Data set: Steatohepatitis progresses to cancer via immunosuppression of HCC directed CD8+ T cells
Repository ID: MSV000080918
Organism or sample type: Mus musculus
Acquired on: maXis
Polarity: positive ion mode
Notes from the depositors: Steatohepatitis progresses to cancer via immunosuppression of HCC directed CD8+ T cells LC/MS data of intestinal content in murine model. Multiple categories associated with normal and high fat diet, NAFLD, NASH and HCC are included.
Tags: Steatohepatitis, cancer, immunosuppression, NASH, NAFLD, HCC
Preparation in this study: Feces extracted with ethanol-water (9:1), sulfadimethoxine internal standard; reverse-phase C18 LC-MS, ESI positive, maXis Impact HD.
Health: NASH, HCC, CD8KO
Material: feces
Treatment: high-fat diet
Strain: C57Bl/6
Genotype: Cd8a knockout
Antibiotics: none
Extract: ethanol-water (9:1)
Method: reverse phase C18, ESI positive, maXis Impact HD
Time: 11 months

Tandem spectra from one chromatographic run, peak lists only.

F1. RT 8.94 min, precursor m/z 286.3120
strong (>30%): 85.0998 131.0841 145.0925 175.1422 215.0574 215.1595 235.1330 239.2004 257.2475 262.1046 284.3348
medium (5-30%): 230.0458

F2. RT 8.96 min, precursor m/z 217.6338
strong (>30%): 131.0021 149.0127 167.0219 197.1240 206.1251
medium (5-30%): 81.0705 82.9777 83.0839 93.0204 93.0758 94.0730 95.0841 96.0911 98.0691 98.9769 109.1009 130.9709 149.0886 150.0138 151.1505 202.1147 205.1306 215.1324
weak (<5%): 119.0841 148.9878 185.0290 189.1102 190.9548

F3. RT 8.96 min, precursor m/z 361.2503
strong (>30%): 361.2509
medium (5-30%): 93.0698 95.0844 105.0637 108.0860 109.0994 130.9998 133.0700 133.1052 149.0097 161.1387 184.2032 193.1211 206.0968 228.1543 229.1596 230.1367 231.2131 237.2085 241.1113 245.2295 267.1537 287.2090 293.1720 302.2182 329.2003 337.1983 339.2891

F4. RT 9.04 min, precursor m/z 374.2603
strong (>30%): 374.2600
medium (5-30%): 81.0691 131.0030 167.0233 206.1252 263.2409 337.2070 337.2721
weak (<5%): 95.0873 97.0256 97.1038 107.0855 109.1003 112.0285 123.1163 149.0138 149.1376 153.0017 161.1347 175.1460 197.1214 243.1482 245.2251 264.2410 319.1874 320.1991 338.2148 355.2217

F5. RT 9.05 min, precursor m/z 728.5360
strong (>30%): 374.2604 377.2679
medium (5-30%): 374.7612 378.2720 551.3983 551.8997 552.3975
weak (<5%): 184.0776 243.1455 337.2055 375.2632

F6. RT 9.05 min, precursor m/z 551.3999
strong (>30%): 374.2604 374.7605
medium (5-30%): 112.0289 131.0024 197.1231 206.1266 243.1446 319.1937 337.2054 355.2188 375.2564 549.3663 551.3978
weak (<5%): 89.0589 135.0036 140.0697 149.0173 209.1319 263.2178 317.2458 338.2037 339.2115 369.3389 371.2684 374.6783 375.7672 386.2759 548.3815

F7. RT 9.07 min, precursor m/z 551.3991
strong (>30%): 374.2599 374.7609
medium (5-30%): 130.9998 149.0130 197.1176 206.1260 243.1424 319.1946 337.2054 375.2614
weak (<5%): 91.0537 112.0280 123.1156 137.1336 151.1114 245.2281 263.2475 313.2839 338.2078 355.2160 369.3430 375.7619 376.2586 549.3790

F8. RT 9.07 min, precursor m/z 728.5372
strong (>30%): 374.2598 377.2672
medium (5-30%): 337.2085 374.7602 378.2701 551.3978 551.9010
weak (<5%): 131.0021 184.0764 197.1208 243.1451 319.1938 375.2642 552.4011

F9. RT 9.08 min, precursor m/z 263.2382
strong (>30%): 263.2410
medium (5-30%): 81.0704 91.0513 92.9487 94.0742 99.0841 109.1001 121.1019 123.1184 133.1027 134.1051 135.1214 147.1167 197.9428 242.7982 243.1396
weak (<5%): 115.0559 119.0862 135.0410 137.1311 141.1249 161.1323 165.1252 175.1514 244.1542 245.1578 245.2299

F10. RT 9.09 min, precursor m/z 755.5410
strong (>30%): 377.2669 401.2684
medium (5-30%): 184.0735 378.2710 386.2610 386.7648 398.2616 398.7624 402.2717 575.3991 575.8996
weak (<5%): 209.1228 221.1208 343.1942 374.2576 374.7525 379.2738 403.2782 563.3989 563.9039 576.3959

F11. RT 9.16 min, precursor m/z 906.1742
strong (>30%): 374.2602 374.7613 551.3980 551.8996
medium (5-30%): 197.1214 319.1971 337.2063 375.2612 552.4003 552.9010
weak (<5%): 131.0020 149.0136 206.1252 243.1448 263.2385 337.2745 338.2099 553.3971

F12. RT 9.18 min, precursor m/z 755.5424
strong (>30%): 377.2692 401.2676
medium (5-30%): 184.0755 378.2699 398.2578 402.2693 403.2720 734.5125
weak (<5%): 131.0018 135.0101 163.1519 209.1220 337.2036 374.2568 386.2593 398.7638 399.2685 399.7701 575.3899 576.4007 576.9011 733.4985 736.5110 738.5228

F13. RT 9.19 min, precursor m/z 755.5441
strong (>30%): 377.2662 401.2684
medium (5-30%): 184.0743 374.2609 378.2729 399.2657 402.2725 576.8959
weak (<5%): 135.0120 197.1184 223.1723 319.1956 337.2065 337.2730 385.2735 397.2379 398.1906 398.2625 399.7717 403.2609 404.2923 575.8978 576.4113 577.4089 734.5057 751.5209 752.5411 753.5653

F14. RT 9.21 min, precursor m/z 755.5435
strong (>30%): 377.2659 401.2682
medium (5-30%): 123.1174 184.0745 374.2604 378.2720 399.2497 402.2738 403.2740 734.5092
weak (<5%): 197.1091 263.2403 319.1961 331.1732 337.2014 375.2575 379.2663 386.2553 386.7609 397.2527 399.7664 404.2688 575.3793 575.9034 576.3962 577.9227 733.5107 752.5198

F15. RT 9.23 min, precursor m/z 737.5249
strong (>30%): 184.0758 263.2389 335.1660 374.2588 377.2671 378.2708 379.2749 383.2474 384.2448 386.2580 560.3835 560.8852 563.3958
medium (5-30%): 209.1202 374.7592 380.2753 381.7468 382.2453 383.7520 386.7611 409.1991 411.1988 559.3934 559.8868 561.3821 561.8756 563.9093 734.5129

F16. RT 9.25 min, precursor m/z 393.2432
strong (>30%): 337.2044 374.2597 374.7607 393.2440
medium (5-30%): 99.0773 119.0872 126.0240 145.1057 175.1466 177.1261 195.1175 196.1205 197.1220 201.1683 206.1242 219.1779 247.1617 263.2354 281.1729 317.2786 319.2015 355.2154 363.2263 374.4482 375.2810 380.2666 391.2139 391.2781

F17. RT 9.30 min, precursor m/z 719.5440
strong (>30%): 365.2695 377.2682
medium (5-30%): 184.0753 337.2139 367.2689 368.2603 368.7610 374.2606 378.2729 545.3966 545.9075
weak (<5%): 263.2391 313.2774 319.1986 337.2787 364.2851 366.2672 374.7542 375.2628 379.2720 520.5156 546.4009 551.4136 551.9046 716.4604

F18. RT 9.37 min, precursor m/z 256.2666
strong (>30%): 256.2661
medium (5-30%): 81.0709 114.0267 131.0077 235.1078
weak (<5%): 95.0855 112.0268 146.9696 173.1091 173.1311 176.9837 192.0040 195.1355 209.1554 210.1282 219.1309 229.0762 237.1454 237.2252 239.2386 254.1523

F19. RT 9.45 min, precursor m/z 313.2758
strong (>30%): 313.2726
medium (5-30%): 83.0857 85.1005 95.0837 97.1005 111.1164 121.0835 130.0939 137.1356 153.1223 167.0729 167.1777 184.0701 187.0885 190.0403 213.1042 215.1868 225.1626 235.2477 247.2451 257.2151 258.2525 265.2499 275.2638 279.2064 293.2099 297.3001 311.2836

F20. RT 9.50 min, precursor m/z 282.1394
strong (>30%): 222.1161 252.1275 282.1363
medium (5-30%): 200.0919 202.0616 209.1082 214.1018 215.1042 229.1257 230.1319 231.1223 237.1244 242.1290 243.1256 252.0655 253.1334 264.1006 264.1287 265.1239
weak (<5%): 171.1079 201.0888 215.1407 216.0773 221.1156 236.1279 241.1065 244.1116 250.1402

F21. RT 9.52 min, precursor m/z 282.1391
strong (>30%): 241.1243 252.1272 282.1366
medium (5-30%): 111.0268 135.0397 148.0575 149.1290 181.0880 194.0888 196.0582 200.0901 202.1028 215.1083 216.1152 219.1282 222.1219 223.1230 224.1204 229.0901 229.1266 231.1218 238.1341 239.1469 243.1215 252.2532 264.1227 265.1242 269.1012

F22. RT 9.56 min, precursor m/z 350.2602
strong (>30%): 239.2385 313.2757 331.2148 348.2610 350.2599
medium (5-30%): 112.0283 121.0343 131.0021 149.0154 223.0555 240.2407 295.1925 296.2014 313.2069 314.2087 314.2801 331.2832 332.2897
weak (<5%): 109.1005 126.9533 132.0076 139.0842 179.0126 240.1487 276.2783 290.1342 311.1601 329.1628

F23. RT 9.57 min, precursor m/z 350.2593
strong (>30%): 331.2174 350.2601
medium (5-30%): 81.0695 85.0987 95.0817 112.0251 131.0033 223.0459 231.1476 239.2356 240.2413 257.2484 295.1962 313.2069 313.2767 314.2146 314.2721 331.2842 332.2221 348.2681
weak (<5%): 109.1013 112.9916 149.0150 184.0750 288.1205 314.1824 331.7680 332.2902

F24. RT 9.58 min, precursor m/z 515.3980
strong (>30%): 350.2606 350.7620
medium (5-30%): 142.0263 223.0492 231.1436 331.2182 351.2621 359.2701 387.2422 513.3539 515.3948
weak (<5%): 109.0999 112.0274 131.0020 167.0253 295.1944 313.2059 314.2089 332.2202 359.7701 388.2473 405.2538

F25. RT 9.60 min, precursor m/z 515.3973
strong (>30%): 350.2592 350.7615
medium (5-30%): 142.0269 149.0129 231.1468 313.2047 331.2177 351.2615 387.2409 513.3535 515.3947
weak (<5%): 112.0268 131.0040 223.0536 240.1499 349.7371 350.7021 352.2628 359.2669 369.2319 370.7680 388.2513 475.3205 512.3817 513.2998

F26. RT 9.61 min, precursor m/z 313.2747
strong (>30%): 313.2712
medium (5-30%): 81.0740 95.0856 97.1045 103.0773 124.0135 127.1135 135.1150 136.9908 159.1353 167.1817 181.0567 188.9953 237.0776 239.1216 249.2472 255.0895 256.1272 265.2598 281.6923 293.1751 295.1989 311.1840 311.2908

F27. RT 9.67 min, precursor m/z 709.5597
strong (>30%): 353.2681 379.2834
medium (5-30%): 354.2713 380.2872
weak (<5%): 355.2746 363.2671 363.7723 381.2877 541.4157

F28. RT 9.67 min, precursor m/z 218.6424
strong (>30%): 131.0026 149.0125 167.0252 217.1186
medium (5-30%): 82.9743 83.0847 85.1036 95.0815 107.0838 112.0301 113.9905 121.1057 122.1079 126.0415 141.9991 174.0711 177.0440 177.1154 198.1284 202.1093 207.1181 207.1424 216.1427

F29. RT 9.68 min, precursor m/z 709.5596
strong (>30%): 353.2677 379.2834
medium (5-30%): 354.2706 380.2876
weak (<5%): 363.2668 381.2927 541.4125

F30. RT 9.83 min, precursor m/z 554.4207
strong (>30%): 376.2747 376.7784
medium (5-30%): 112.0286 131.0014 244.1536 321.2137 339.2208 340.2272 357.2344 377.2762 554.4225
weak (<5%): 95.0843 149.0126 207.1349 223.0517 339.2943 377.7741 378.2692 395.2502 396.7895 413.2608
